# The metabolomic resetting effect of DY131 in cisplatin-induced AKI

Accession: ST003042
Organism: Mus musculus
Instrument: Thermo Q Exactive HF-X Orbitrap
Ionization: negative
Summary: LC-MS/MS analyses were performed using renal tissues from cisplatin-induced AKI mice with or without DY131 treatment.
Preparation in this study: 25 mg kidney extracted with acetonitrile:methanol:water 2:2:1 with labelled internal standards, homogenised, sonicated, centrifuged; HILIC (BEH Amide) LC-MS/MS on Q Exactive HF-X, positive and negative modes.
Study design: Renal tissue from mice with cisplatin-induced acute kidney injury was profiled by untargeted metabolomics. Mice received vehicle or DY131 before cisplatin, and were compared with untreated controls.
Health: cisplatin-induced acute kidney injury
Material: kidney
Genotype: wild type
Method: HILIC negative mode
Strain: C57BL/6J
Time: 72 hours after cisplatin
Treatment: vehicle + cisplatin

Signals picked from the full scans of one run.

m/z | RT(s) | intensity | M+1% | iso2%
85.003 | 537 | 4.1e4 | - | -
92.024 | 537 | 2.7e4 | - | -
225.149 | 537 | 1.5e4 | - | -
159.065 | 539 | 3.2e4 | - | -
182.996 | 539 | 1.7e4 | - | -
153.029 | 539 | 1.7e4 | - | -
160.060 | 540 | 1.1e4 | - | -
282.975 | 541 | 2.1e4 | - | -
247.166 | 541 | 1.9e4 | - | -
295.228 | 541 | 1.1e4 | - | -
195.050 | 542 | 3.1e4 | - | -
305.000 | 542 | 1.5e4 | - | -
309.856 | 543 | 3.1e4 | - | -
290.946 | 543 | 1.9e4 | - | -
128.900 | 543 | 1.8e4 | - | -
102.018 | 544 | 3.6e4 | - | -
240.870 | 544 | 1.5e4 | - | -
160.039 | 544 | 1.2e4 | - | -
236.105 | 544 | 9.6e3 | - | -
99.007 | 545 | 4.5e4 | - | -
132.029 | 545 | 2.9e4 | - | -
348.913 | 545 | 1.3e4 | - | -
85.028 | 547 | 5.3e4 | - | -
153.029 | 547 | 2.0e4 | - | -
274.989 | 549 | 3.3e4 | - | -
192.910 | 549 | 2.3e4 | - | -
184.984 | 549 | 2.2e4 | - | -
168.980 | 549 | 1.4e4 | - | -
169.061 | 550 | 1.7e4 | - | -
390.868 | 550 | 1.3e4 | - | -
186.112 | 551 | 1.8e4 | - | -
164.034 | 552 | 2.1e4 | - | -
193.023 | 552 | 1.6e4 | - | -
108.044 | 552 | 1.2e4 | - | -
270.925 | 553 | 3.2e4 | - | -
185.081 | 553 | 2.9e4 | - | -
134.893 | 553 | 2.5e4 | - | -
372.970 | 553 | 2.2e4 | - | -
269.212 | 553 | 1.5e4 | - | -
408.973 | 553 | 1.2e4 | - | -
330.901 | 554 | 4.8e4 | - | -
310.855 | 554 | 2.5e4 | - | -
306.856 | 554 | 2.2e4 | - | -
253.923 | 554 | 2.0e4 | - | -
167.982 | 554 | 1.5e4 | - | -
249.153 | 554 | 1.4e4 | - | -
273.882 | 554 | 1.4e4 | - | -
201.024 | 555 | 1.4e5 | - | -
84.950 | 555 | 4.5e4 | - | -
258.949 | 555 | 2.1e4 | - | -
199.133 | 555 | 1.2e4 | - | -
352.849 | 555 | 1.0e4 | - | -
177.039 | 556 | 3.5e4 | - | -
239.077 | 557 | 2.2e4 | - | -
225.149 | 557 | 1.7e4 | - | -
98.955 | 558 | 4.0e4 | - | -
190.017 | 558 | 2.9e4 | - | -
118.040 | 558 | 2.7e4 | - | -
276.894 | 558 | 2.3e4 | - | -
306.171 | 559 | 1.4e4 | - | -
234.913 | 560 | 1.3e5 | - | -
311.856 | 560 | 1.7e4 | - | -
173.081 | 561 | 3.3e4 | - | -
172.097 | 561 | 2.8e4 | - | -
294.880 | 561 | 1.5e4 | - | -
170.081 | 563 | 1.3e4 | - | -
86.024 | 563 | 1.8e4 | - | -
183.102 | 564 | 9.7e3 | - | -
347.039 | 565 | 1.3e4 | - | -
199.133 | 565 | 1.3e4 | - | -
123.055 | 566 | 2.5e4 | - | -
336.898 | 566 | 1.7e4 | - | -
175.946 | 567 | 3.5e4 | - | -
140.034 | 567 | 2.4e4 | - | -
149.008 | 567 | 1.8e4 | - | -
168.980 | 567 | 1.7e4 | - | -
90.026 | 569 | 9.1e4 | - | -
85.028 | 569 | 4.3e4 | - | -
112.039 | 572 | 8.9e4 | - | -
212.092 | 572 | 1.7e4 | - | -
112.998 | 573 | 8.2e4 | - | -
246.950 | 573 | 3.7e4 | - | -
195.050 | 573 | 3.5e4 | - | -
239.016 | 573 | 1.7e4 | - | -
264.949 | 573 | 1.1e4 | - | -
76.969 | 573 | 9.8e3 | - | -
205.034 | 574 | 3.3e4 | - | -
192.022 | 575 | 7.7e4 | - | -
193.023 | 575 | 2.5e4 | - | -
138.969 | 576 | 2.1e4 | - | -
170.081 | 576 | 1.6e4 | - | -
236.105 | 576 | 1.4e4 | - | -
237.871 | 576 | 1.0e4 | - | -
330.996 | 577 | 4.3e4 | - | -
211.108 | 577 | 1.3e4 | - | -
100.003 | 578 | 3.6e4 | - | -
104.042 | 578 | 2.3e4 | - | -
286.912 | 578 | 1.5e4 | - | -
168.980 | 578 | 1.5e4 | - | -
160.060 | 579 | 1.5e4 | - | -
